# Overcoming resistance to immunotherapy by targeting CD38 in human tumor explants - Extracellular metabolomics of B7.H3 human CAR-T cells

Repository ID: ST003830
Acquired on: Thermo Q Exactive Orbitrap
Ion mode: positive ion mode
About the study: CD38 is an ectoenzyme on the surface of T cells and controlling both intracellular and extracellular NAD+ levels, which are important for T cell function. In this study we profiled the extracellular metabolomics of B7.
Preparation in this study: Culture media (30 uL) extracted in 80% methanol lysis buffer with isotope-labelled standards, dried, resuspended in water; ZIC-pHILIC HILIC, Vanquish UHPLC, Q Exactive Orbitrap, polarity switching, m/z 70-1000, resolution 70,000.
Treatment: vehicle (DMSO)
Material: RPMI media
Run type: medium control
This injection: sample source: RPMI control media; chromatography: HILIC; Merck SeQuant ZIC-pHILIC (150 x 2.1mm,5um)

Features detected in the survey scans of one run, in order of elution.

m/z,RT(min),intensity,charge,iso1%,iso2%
175.113,14.85,8.9e5,-,-,-
129.066,14.85,6.6e5,-,-,-
128.071,14.87,3.2e6,-,-,-
171.113,14.87,3.0e6,-,-,-
112.087,14.87,2.1e6,-,-,-
147.077,14.87,1.9e6,1,6,-
124.087,14.87,7.7e5,-,-,-
152.047,14.87,6.7e5,-,-,-
125.071,14.87,5.4e5,-,-,-
164.067,14.87,5.1e5,-,-,-
109.101,15.01,4.3e5,-,-,-
228.196,15.15,8.6e5,-,-,-
86.060,15.15,4.1e5,-,-,-
158.154,15.19,5.4e5,-,-,-
130.050,15.21,1.4e6,-,-,-
337.172,15.21,1.1e6,-,-,-
110.071,15.21,5.6e5,-,-,-
175.112,15.23,5.5e5,-,-,-
190.108,15.25,9.3e5,-,-,-
128.107,15.26,4.2e5,-,-,-
128.071,15.42,3.2e6,-,-,-
104.071,15.42,3.1e6,-,-,-
114.092,15.42,2.4e6,-,-,-
130.159,15.42,2.2e6,-,-,-
119.082,15.42,2.0e6,1,4,-
257.933,15.42,1.1e6,-,-,-
120.066,15.42,5.8e5,-,-,-
194.118,15.44,5.6e5,-,-,-
262.888,15.48,4.5e5,-,-,-
166.071,15.48,3.8e5,-,-,-
171.113,15.76,3.3e6,-,-,-
239.139,15.76,1.5e6,-,-,-
284.197,15.76,3.8e5,-,-,-
171.113,15.86,3.3e6,-,-,-
236.124,15.86,5.9e5,-,-,-
367.183,15.92,1.9e6,1,15,-
168.139,16.23,5.5e5,1,14,-
151.601,16.25,1.8e6,2,13,-
74.097,16.35,5.0e5,-,-,-
194.085,16.39,4.4e5,-,-,-
171.113,16.41,3.0e6,-,-,-
133.105,16.41,5.3e5,-,-,-
176.103,16.43,8.2e5,-,-,-
172.133,16.67,2.6e6,-,-,-
88.076,16.67,1.2e6,1,5,-
261.121,16.71,4.1e5,-,-,-
163.072,16.89,1.8e6,1,7,-
143.040,17.15,1.0e6,-,-,-
374.904,17.20,4.3e5,-,-,-
105.066,17.28,4.3e5,-,-,-
544.247,17.30,7.3e5,1,22,-
135.077,17.30,6.5e5,-,-,-
146.165,17.36,8.7e5,-,-,-
148.061,17.38,4.6e5,-,-,-
130.958,17.44,3.7e5,-,-,-
194.115,17.46,1.2e6,1,8,-
526.237,17.48,1.3e6,-,-,-
112.087,17.48,1.3e6,-,-,-
144.928,17.48,7.6e5,-,-,-
140.972,17.48,5.0e5,-,-,-
234.077,17.50,1.5e6,-,-,-
180.964,17.52,5.5e5,-,-,-
128.947,17.54,1.7e6,-,-,-
128.948,17.58,3.5e6,-,-,-
234.928,17.58,8.8e5,-,-,-
212.033,17.58,6.3e5,-,-,-
292.876,17.60,3.8e5,-,-,-
105.042,17.62,2.5e6,-,-,-
168.954,17.63,5.0e5,-,-,-
112.087,17.65,1.8e6,-,-,-
877.748,17.65,4.6e5,-,-,-
827.742,17.65,3.9e5,-,-,-
749.802,17.67,1.9e6,-,-,-
274.926,17.67,1.5e6,-,-,-
234.930,17.67,1.4e6,-,-,-
950.740,17.67,1.2e6,-,-,-
605.792,17.67,1.2e6,-,-,-
667.793,17.67,9.1e5,-,-,-
824.766,17.67,7.2e5,-,-,-
128.965,17.67,6.9e5,-,-,-
731.754,17.67,6.2e5,-,-,-
274.890,17.67,6.1e5,-,-,-
845.778,17.67,5.6e5,-,-,-
234.823,17.67,4.5e5,-,-,-
357.909,17.67,4.3e5,-,-,-
939.749,17.67,4.0e5,-,-,-
791.794,17.71,2.1e6,-,-,-
539.848,17.71,1.0e6,-,-,-
717.833,17.71,9.6e5,1,59,-
572.806,17.71,8.1e5,-,-,-
292.921,17.71,6.8e5,-,-,-
527.888,17.71,5.9e5,-,-,-
739.314,17.71,4.9e5,-,-,-
784.736,17.71,4.4e5,-,-,-
611.868,17.71,4.1e5,-,-,-
528.856,17.71,4.0e5,-,-,-
908.783,17.71,3.9e5,-,-,-
276.914,17.73,3.3e6,-,-,-
780.803,17.73,2.4e6,-,-,-
769.812,17.73,2.2e6,-,-,-
727.821,17.73,1.6e6,-,-,-
842.803,17.73,1.2e6,-,-,-
729.794,17.73,1.1e6,-,-,-
571.851,17.73,1.1e6,-,-,-
990.759,17.73,1.0e6,-,-,-
594.805,17.73,8.8e5,-,-,-
885.797,17.73,8.4e5,-,-,-
549.869,17.73,8.0e5,-,-,-
317.916,17.73,6.6e5,-,-,-
959.757,17.73,6.0e5,-,-,-
728.322,17.73,5.9e5,-,-,-
815.748,17.73,4.8e5,-,-,-
928.759,17.75,3.2e6,1,17,-
844.776,17.75,3.1e6,-,-,-
718.802,17.75,2.2e6,-,-,-
864.785,17.75,2.2e6,-,-,-
696.821,17.75,2.1e6,-,-,-
853.794,17.75,2.1e6,-,-,-
811.804,17.75,2.0e6,-,-,-
855.766,17.75,1.5e6,-,-,-
581.839,17.75,1.4e6,-,-,-
954.686,17.75,1.4e6,-,-,-
771.785,17.75,1.4e6,-,-,-
674.838,17.75,1.4e6,-,-,-
319.903,17.75,1.4e6,-,-,-
895.786,17.75,1.4e6,-,-,-
645.811,17.75,1.4e6,-,-,-
910.723,17.75,1.4e6,-,-,-
634.820,17.75,1.3e6,-,-,-
509.851,17.75,1.3e6,1,47,-
866.758,17.75,1.3e6,-,-,-
488.843,17.75,1.2e6,-,-,-
932.705,17.75,1.1e6,-,-,-
687.802,17.75,1.1e6,-,-,-
499.829,17.75,1.0e6,-,-,-
886.765,17.75,9.3e5,-,-,-
603.820,17.75,9.0e5,-,-,-
601.847,17.75,9.0e5,-,-,-
561.829,17.75,8.6e5,-,-,-
739.815,17.75,8.5e5,-,-,-
550.839,17.75,8.4e5,-,-,-
572.852,17.75,8.0e5,-,-,-
888.740,17.75,7.5e5,-,-,-
243.288,17.75,6.4e5,-,-,-
168.939,17.75,6.3e5,-,-,-
708.313,17.75,5.9e5,-,-,-
656.833,17.75,5.8e5,-,-,-
835.756,17.75,5.7e5,-,-,-
504.850,17.75,5.3e5,-,-,-
413.860,17.75,4.6e5,-,-,-
72.758,17.75,4.1e5,-,-,-
77.643,17.75,4.1e5,-,-,-
976.667,17.75,4.0e5,-,-,-
750.804,17.75,3.8e5,-,-,-
73.196,17.75,3.7e5,-,-,-
826.740,17.79,3.4e6,1,11,-
236.922,17.79,3.0e6,-,-,-
128.960,17.79,2.6e6,-,-,-
833.786,17.79,2.0e6,-,-,-
487.843,17.79,2.0e6,-,-,-
234.905,17.79,1.6e6,-,-,-
274.898,17.79,1.5e6,-,-,-
802.784,17.79,1.3e6,-,-,-
758.820,17.79,1.2e6,-,-,-
526.832,17.79,1.0e6,-,-,-
656.802,17.79,1.0e6,-,-,-
711.756,17.79,9.1e5,-,-,-
948.765,17.79,8.1e5,-,-,-
519.839,17.79,8.1e5,-,-,-
866.727,17.79,7.5e5,-,-,-
740.784,17.79,7.4e5,-,-,-
793.766,17.79,6.4e5,-,-,-
751.775,17.79,6.4e5,-,-,-
128.967,17.79,6.1e5,-,-,-
762.765,17.79,5.5e5,-,-,-
359.896,17.79,5.3e5,-,-,-
186.957,17.79,4.5e5,-,-,-
968.777,17.81,2.4e6,1,22,-
105.042,17.81,2.3e6,-,-,-
464.859,17.81,2.1e6,-,-,-
778.830,17.81,2.0e6,1,18,-
685.829,17.81,1.5e6,-,-,-
274.936,17.81,1.4e6,-,-,-
358.918,17.81,1.2e6,-,-,-
612.838,17.81,1.0e6,-,-,-
426.869,17.81,9.9e5,-,-,-
937.776,17.81,9.8e5,-,-,-
870.702,17.81,9.6e5,-,-,-
106.972,17.81,9.6e5,-,-,-
946.793,17.81,8.8e5,-,-,-
897.757,17.81,8.5e5,-,-,-
102.974,17.81,7.2e5,-,-,-
740.816,17.81,4.1e5,-,-,-
694.848,17.82,3.5e6,-,-,-
610.865,17.82,2.7e6,-,-,-
707.812,17.82,2.1e6,-,-,-
128.914,17.82,1.9e6,-,-,-
813.776,17.82,1.4e6,-,-,-
541.820,17.82,1.3e6,-,-,-
554.815,17.82,1.2e6,-,-,-
917.767,17.82,1.1e6,-,-,-
862.812,17.82,9.6e5,-,-,-
678.770,17.82,9.2e5,-,-,-
169.980,17.82,8.1e5,-,-,-
128.938,17.82,8.1e5,-,-,-
700.797,17.82,7.6e5,-,-,-
926.787,17.82,7.1e5,-,-,-
320.904,17.82,7.0e5,-,-,-
805.760,17.82,6.0e5,-,-,-
234.821,17.82,4.8e5,-,-,-
477.846,17.82,4.6e5,-,-,-
360.897,17.82,3.9e5,-,-,-
75.201,17.82,3.8e5,-,-,-
77.642,17.82,3.8e5,-,-,-
342.886,17.84,2.5e6,-,-,-
875.776,17.84,1.7e6,-,-,-
665.821,17.84,1.7e6,-,-,-
128.994,17.84,1.5e6,-,-,-
643.839,17.84,1.1e6,-,-,-
801.815,17.84,9.2e5,-,-,-
234.934,17.84,6.6e5,-,-,-
488.870,17.84,6.5e5,-,-,-
583.811,17.84,5.8e5,-,-,-
889.746,17.84,4.5e5,-,-,-
208.934,17.84,3.8e5,-,-,-
302.905,17.84,3.8e5,-,-,-
528.857,17.84,3.7e5,-,-,-
623.830,17.86,1.7e6,-,-,-
128.916,17.86,1.5e6,-,-,-
274.923,17.86,1.2e6,-,-,-
593.807,17.86,8.2e5,-,-,-
466.842,17.86,7.6e5,-,-,-
834.287,17.86,7.2e5,-,-,-
823.296,17.86,7.0e5,-,-,-
812.305,17.86,5.9e5,-,-,-
638.797,17.86,5.8e5,-,-,-
854.295,17.86,5.6e5,-,-,-
528.888,17.86,5.2e5,-,-,-
750.303,17.86,5.2e5,-,-,-
770.313,17.86,4.8e5,-,-,-
442.876,17.86,4.3e5,-,-,-
242.284,17.88,2.5e6,-,-,-
625.787,17.88,7.7e5,-,-,-
709.784,17.88,7.4e5,-,-,-
848.719,17.88,6.5e5,-,-,-
442.901,17.88,6.3e5,-,-,-
781.304,17.88,5.5e5,-,-,-
168.939,17.88,5.5e5,-,-,-
248.931,17.88,5.3e5,-,-,-
104.008,17.88,5.2e5,-,-,-
792.296,17.88,4.9e5,-,-,-
235.013,17.88,4.8e5,-,-,-
550.870,17.88,4.8e5,-,-,-
532.834,17.88,4.5e5,-,-,-
234.930,17.90,1.6e6,-,-,-
128.937,17.90,1.0e6,-,-,-
128.971,17.90,5.8e5,-,-,-
315.907,17.90,4.2e5,-,-,-
142.967,17.90,4.2e5,-,-,-
106.972,17.96,7.1e5,-,-,-
128.915,18.02,1.1e6,-,-,-
692.785,18.03,1.3e6,-,-,-
546.804,18.03,1.1e6,-,-,-
714.767,18.03,9.5e5,-,-,-
820.731,18.03,4.6e5,-,-,-
736.748,18.03,4.4e5,-,-,-
180.964,18.03,3.8e5,-,-,-
502.813,18.05,3.4e6,1,5,-
568.785,18.05,2.7e6,1,9,11
118.086,18.05,1.4e6,-,-,-
674.748,18.05,1.0e6,-,-,-
900.767,18.05,6.5e5,-,-,-
780.712,18.05,5.0e5,-,-,-
776.767,18.05,5.0e5,-,-,-
838.766,18.05,4.8e5,-,-,-
922.751,18.05,4.2e5,-,-,-
140.972,18.07,3.9e5,-,-,-
502.839,18.09,2.4e6,-,-,-
586.822,18.09,1.5e6,-,-,-
608.777,18.09,1.2e6,-,-,-
648.822,18.09,1.2e6,-,-,-
652.767,18.09,9.9e5,-,-,-
732.804,18.09,9.4e5,-,-,-
754.785,18.09,8.3e5,-,-,-
816.786,18.09,5.7e5,-,-,-
798.749,18.09,5.6e5,-,-,-
440.839,18.11,2.9e6,-,-,-
268.902,18.11,2.6e6,-,-,-
480.857,18.11,1.7e6,-,-,-
524.822,18.11,1.6e6,-,-,-
670.804,18.11,1.3e6,-,-,-
542.858,18.11,1.3e6,-,-,-
608.803,18.11,1.3e6,-,-,-
330.877,18.11,1.2e6,-,-,-
564.840,18.11,1.1e6,-,-,-
630.785,18.11,1.0e6,-,-,-
436.841,18.11,8.1e5,-,-,-
686.777,18.11,7.1e5,-,-,-
748.777,18.11,4.4e5,-,-,-
626.839,18.11,3.9e5,-,-,-
224.913,18.13,2.9e6,-,-,-
312.892,18.13,1.5e6,-,-,-
584.759,18.13,1.5e6,-,-,-
518.787,18.13,1.5e6,-,-,-
228.910,18.13,9.8e5,-,-,-
496.832,18.13,8.5e5,-,-,-
540.796,18.13,8.3e5,-,-,-
374.867,18.13,7.3e5,-,-,-
562.777,18.13,7.1e5,-,-,-
624.776,18.13,7.1e5,-,-,-
602.796,18.13,6.8e5,-,-,-
412.848,18.13,6.4e5,-,-,-
708.759,18.13,6.1e5,-,-,-
580.814,18.13,6.0e5,-,-,-
646.759,18.13,5.8e5,-,-,-
668.741,18.13,5.5e5,-,-,-
624.750,18.13,4.6e5,-,-,-
770.760,18.13,4.0e5,-,-,-
690.722,18.13,3.9e5,-,-,-
478.795,18.15,3.3e6,1,5,16
350.848,18.15,2.4e6,-,-,-
456.813,18.15,1.3e6,-,-,-
518.813,18.15,8.1e5,-,-,-
558.831,18.15,6.6e5,-,-,-
664.796,18.15,5.3e5,-,-,-
494.769,18.17,1.8e6,-,-,-
434.831,18.17,1.4e6,-,-,-
328.866,18.17,7.3e5,-,-,-
600.733,18.17,6.1e5,-,-,-
240.886,18.17,5.5e5,-,-,-
430.795,18.17,4.3e5,-,-,-
346.851,18.17,4.1e5,-,-,-
578.751,18.17,3.9e5,-,-,-
352.846,18.17,3.7e5,-,-,-
534.762,18.19,6.6e5,-,-,-
244.884,18.19,4.1e5,-,-,-
702.751,18.19,3.8e5,-,-,-
124.087,18.21,2.6e6,-,-,-
550.735,18.21,4.1e5,-,-,-
428.797,18.23,2.2e6,-,-,-
472.787,18.23,7.2e5,-,-,-
512.805,18.23,5.8e5,-,-,-
596.788,18.23,5.1e5,-,-,-
534.786,18.23,4.6e5,-,-,-
680.769,18.23,4.3e5,-,-,-
556.769,18.23,3.8e5,-,-,-
616.706,18.23,3.8e5,-,-,-
618.769,18.23,3.7e5,-,-,-
388.804,18.25,3.2e6,-,-,-
366.822,18.25,1.4e6,-,-,-
202.892,18.25,1.1e6,-,-,-
450.805,18.25,1.0e6,-,-,-
444.771,18.25,1.0e6,-,-,-
510.743,18.25,9.2e5,-,-,-
284.876,18.25,7.1e5,-,-,-
390.802,18.25,6.1e5,-,-,-
218.866,18.25,5.0e5,-,-,-
574.805,18.25,4.7e5,-,-,-
488.761,18.25,4.4e5,-,-,-
428.821,18.25,4.2e5,-,-,-
338.806,18.27,1.5e6,-,-,-
96.928,18.27,1.3e6,-,-,-
404.778,18.27,1.2e6,-,-,-
80.954,18.27,7.8e5,-,-,-
300.812,18.27,6.3e5,-,-,-
340.804,18.27,4.5e5,-,-,-
466.779,18.27,4.5e5,-,-,-
406.776,18.27,4.1e5,-,-,-
178.874,18.29,2.7e6,-,-,-
298.814,18.29,2.2e6,-,-,-
216.868,18.29,2.2e6,-,-,-
382.796,18.29,6.4e5,-,-,-
460.745,18.29,4.2e5,-,-,-
526.717,18.29,4.1e5,-,-,-
124.087,18.30,2.3e6,-,-,-
132.102,18.30,1.5e6,-,-,-
250.051,18.46,2.8e6,-,-,-
171.113,18.46,2.5e6,-,-,-
202.217,18.46,1.1e6,1,12,-
210.089,18.46,5.6e5,1,11,-
202.180,18.46,5.1e5,-,-,-
144.982,18.46,3.8e5,-,-,-
360.170,18.48,1.2e6,2,33,-
544.247,18.50,4.7e5,1,21,-
98.071,18.54,4.8e5,-,-,-
130.050,18.54,4.5e5,-,-,-
337.172,18.54,4.0e5,-,-,-
234.918,18.76,2.1e6,-,-,-
130.159,18.76,2.0e6,-,-,-
274.910,18.76,1.5e6,-,-,-
168.946,18.76,1.1e6,-,-,-
146.165,18.76,1.1e6,-,-,-
340.882,18.76,7.3e5,-,-,-
356.856,18.76,6.8e5,-,-,-
152.047,18.76,5.9e5,-,-,-
396.849,18.76,5.3e5,-,-,-
380.875,18.76,4.3e5,-,-,-
228.196,18.92,4.9e5,-,-,-
164.067,18.92,4.6e5,-,-,-
149.024,19.00,5.6e5,-,-,-
